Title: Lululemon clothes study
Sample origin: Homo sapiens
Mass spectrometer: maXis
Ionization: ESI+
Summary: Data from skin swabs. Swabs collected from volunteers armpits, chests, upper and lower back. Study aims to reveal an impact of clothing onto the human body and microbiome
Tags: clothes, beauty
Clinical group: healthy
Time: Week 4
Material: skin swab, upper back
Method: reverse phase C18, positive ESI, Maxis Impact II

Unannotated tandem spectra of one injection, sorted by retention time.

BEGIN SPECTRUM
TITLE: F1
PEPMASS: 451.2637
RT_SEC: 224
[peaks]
119.0499	33
123.0395	33
135.0859	32
137.0558	30
161.1289	29
183.0978	37
190.0613	30
203.0479	38
205.0620	33
211.1291	34
218.1134	35
223.0963	55
233.0869	30
238.1103	34
243.1612	34
250.9456	30
251.0845	51
277.2058	31
291.1400	37
293.1723	33
321.1819	35
329.0781	30
335.1352	34
391.2149	52
418.1052	31
432.6528	31
449.2567	47
451.2634	100
END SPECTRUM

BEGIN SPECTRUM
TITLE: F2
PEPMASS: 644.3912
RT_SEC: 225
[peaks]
133.0874	14
160.0793	10
173.0616	10
173.1245	10
177.1146	15
213.1235	24
231.1346	18
233.1683	12
257.0717	9
261.1574	14
270.9882	9
313.1037	9
327.2011	60
328.2068	40
345.2020	48
346.2113	13
349.1836	10
395.2014	10
409.2235	10
464.7250	10
486.3110	13
517.2731	10
536.7691	13
609.3534	9
627.3693	100
628.3743	27
629.3826	11
644.3914	26
END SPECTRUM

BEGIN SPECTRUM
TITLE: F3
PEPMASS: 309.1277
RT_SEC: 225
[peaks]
85.0664	52
107.0898	38
109.0482	55
113.0586	50
115.0877	41
123.0764	59
123.9782	48
133.1006	45
135.0792	53
141.0884	38
150.0910	57
171.1206	52
180.0644	62
195.0927	62
203.1163	38
204.1621	64
211.1678	100
249.0757	50
251.1228	48
260.9208	55
270.2740	41
275.2021	47
291.1984	52
293.2115	45
294.2068	43
307.0580	48
307.1872	48
307.2147	57
END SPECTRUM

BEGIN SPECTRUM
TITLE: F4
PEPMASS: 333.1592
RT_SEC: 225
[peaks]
105.0324	52
115.0727	52
141.0955	39
143.1229	48
149.0590	100
151.0587	62
161.0609	51
179.0624	52
183.0739	59
207.0319	48
207.0548	46
214.1292	41
233.0673	46
247.0887	57
248.1180	52
259.0872	49
265.1421	48
267.1141	51
275.1148	51
289.2171	48
297.1347	52
297.1724	54
310.8349	43
315.1579	41
316.1044	43
321.9645	71
322.0932	75
324.1946	61
END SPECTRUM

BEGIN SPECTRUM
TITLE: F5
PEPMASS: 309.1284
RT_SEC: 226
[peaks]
81.0699	5
95.0855	4
99.0407	6
101.0966	4
125.0947	9
143.0085	4
155.1053	8
183.0685	4
185.0516	5
193.1559	5
215.0919	5
229.1105	5
233.1523	5
245.0439	5
248.1963	5
249.1856	8
267.1172	5
269.0018	6
269.0443	5
287.0590	6
289.0911	5
291.1983	8
292.2153	10
293.2093	5
296.1022	6
303.0718	9
307.1567	14
309.1315	100
END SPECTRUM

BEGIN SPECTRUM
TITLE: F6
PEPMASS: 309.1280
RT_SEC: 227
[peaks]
97.0668	9
99.0486	13
109.0628	10
113.0649	15
115.0514	9
127.1132	11
135.1139	10
155.1053	15
161.1342	19
165.1304	10
169.0868	9
169.1205	14
189.1406	10
191.1779	9
201.0977	10
209.0454	12
211.1671	12
221.1714	19
223.0650	11
227.1584	11
263.1257	14
268.0327	10
271.0996	12
273.1792	12
278.1355	14
291.2054	12
301.1024	16
309.1310	100
END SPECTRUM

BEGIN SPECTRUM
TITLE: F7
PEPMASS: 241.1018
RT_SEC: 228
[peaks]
101.0625	17
129.0877	15
139.0003	9
160.9472	7
167.1013	7
173.9929	13
188.0764	16
221.0677	16
222.0845	15
223.0620	10
223.1364	6
224.9397	8
225.1070	12
225.1489	6
229.0925	15
229.1136	13
241.1025	100
END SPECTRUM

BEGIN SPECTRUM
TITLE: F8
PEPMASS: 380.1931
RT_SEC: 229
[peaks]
110.0716	19
115.0742	19
134.1064	24
135.0421	20
149.1092	23
151.1124	23
189.0305	19
192.1565	25
194.0738	23
203.0650	18
215.1064	29
217.1235	21
227.0681	26
282.0179	29
283.1528	20
293.1486	20
294.0255	25
297.0588	20
307.1135	26
314.1614	24
321.1642	41
323.1982	34
327.1736	24
361.1677	22
374.1810	28
378.1913	28
378.2329	20
380.1922	100
END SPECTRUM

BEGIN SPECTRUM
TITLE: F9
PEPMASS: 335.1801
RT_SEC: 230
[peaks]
84.9615	7
115.0725	11
127.0725	6
130.9973	8
171.0967	12
173.0900	7
215.0243	10
223.1299	6
225.0437	6
225.1051	8
232.0341	10
240.0439	8
241.1126	13
251.1379	9
257.1157	7
277.1460	12
289.1453	7
292.1976	9
304.1607	11
306.8026	15
318.2155	6
319.1505	13
319.1897	6
324.1543	23
325.1052	8
333.1582	9
333.1837	11
335.1824	100
END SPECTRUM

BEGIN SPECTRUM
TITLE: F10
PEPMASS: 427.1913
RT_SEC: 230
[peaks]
123.0483	16
135.1159	14
138.0999	13
166.0600	14
167.0700	21
172.1219	14
177.0503	18
179.1019	18
183.0573	15
205.1588	16
208.1102	15
231.0652	14
244.0406	13
267.2046	15
271.0629	17
275.1670	15
289.1758	19
352.2271	15
367.9048	14
379.0151	15
389.1310	14
389.1743	14
402.8781	14
409.2071	15
410.2303	18
412.2293	14
425.2157	30
427.1946	100
END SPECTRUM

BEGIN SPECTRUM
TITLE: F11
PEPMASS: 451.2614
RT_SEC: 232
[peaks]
109.1019	16
123.0416	16
125.0946	16
151.1170	14
158.0368	14
173.0741	18
173.1134	14
185.0456	15
202.0895	18
227.1051	17
227.1306	16
237.0693	14
245.0681	14
251.1592	66
261.1392	16
275.0214	15
275.1502	22
275.1832	14
296.1219	17
335.1768	15
339.1826	15
349.1985	16
358.2096	21
363.2135	14
380.2215	16
431.2459	14
433.2405	17
451.2654	100
END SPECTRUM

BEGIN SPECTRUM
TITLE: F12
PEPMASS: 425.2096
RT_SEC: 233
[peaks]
123.0860	11
126.1002	12
143.0059	13
161.1390	11
172.0829	13
204.0765	12
209.0818	10
217.1498	11
223.0944	16
224.1039	15
224.7722	12
225.1086	51
233.0669	10
239.1101	12
257.1241	11
263.0704	11
303.1546	11
323.1801	11
348.7935	10
360.1048	10
378.1010	13
380.1601	11
389.2060	11
390.2479	12
401.6922	10
402.1832	14
409.1947	10
425.2139	100
END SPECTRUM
